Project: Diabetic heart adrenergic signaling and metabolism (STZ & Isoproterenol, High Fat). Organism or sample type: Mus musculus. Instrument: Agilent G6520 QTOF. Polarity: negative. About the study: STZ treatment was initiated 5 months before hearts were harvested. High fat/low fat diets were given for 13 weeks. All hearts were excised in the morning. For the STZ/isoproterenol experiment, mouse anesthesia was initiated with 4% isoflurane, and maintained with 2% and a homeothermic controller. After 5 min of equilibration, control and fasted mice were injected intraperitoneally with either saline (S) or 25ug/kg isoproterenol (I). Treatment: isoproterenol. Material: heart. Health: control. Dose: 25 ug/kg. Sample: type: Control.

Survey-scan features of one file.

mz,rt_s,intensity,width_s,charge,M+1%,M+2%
262.994,1386,1.6e3,29,-,-,-
214.904,1387,2.1e3,106,-,-,-
194.897,1388,2.3e3,10,-,-,-
194.923,1388,1.6e3,9,-,-,-
314.893,1389,9.4e2,16,-,-,-
402.978,1391,1.7e3,7,-,-,-
197.948,1391,7.8e2,17,-,-,-
168.973,1393,2.8e3,10,-,-,-
78.954,1394,1.8e3,9,-,-,-
156.936,1394,1.7e3,21,-,-,-
150.961,1394,1.4e3,8,-,-,-
246.948,1394,1.1e3,9,-,-,-
330.900,1394,9.4e2,12,-,-,-
324.923,1395,3.0e3,9,-,-,-
440.855,1396,1.1e3,67,-,-,-
194.896,1399,2.0e3,8,-,-,-
407.263,1399,9.1e2,30,-,-,-
233.033,1400,8.4e2,14,-,-,-
350.845,1402,8.8e2,69,-,-,-
366.870,1404,9.4e2,7,-,-,-
287.900,1407,1.5e3,28,-,-,-
332.845,1407,7.8e2,45,-,-,-
338.881,1408,1.2e3,94,-,-,-
176.038,1408,8.2e2,10,-,-,-
938.968,1410,7.9e2,33,-,-,-
260.907,1411,1.4e3,66,-,-,-
311.892,1411,9.6e2,38,-,-,-
418.094,1412,1.7e3,10,-,-,-
155.938,1413,1.3e3,85,-,-,-
313.894,1413,8.1e2,82,-,-,-
364.874,1414,2.0e3,75,-,-,-
352.844,1416,1.1e3,64,-,-,-
233.033,1416,8.4e2,7,-,-,-
210.921,1417,2.3e3,87,-,-,-
230.905,1417,8.9e2,64,-,-,-
194.896,1418,1.9e3,6,-,-,-
194.925,1418,1.5e3,6,-,-,-
311.895,1418,1.0e3,54,-,-,-
332.847,1419,7.9e2,38,-,-,-
116.953,1420,1.6e3,31,-,-,-
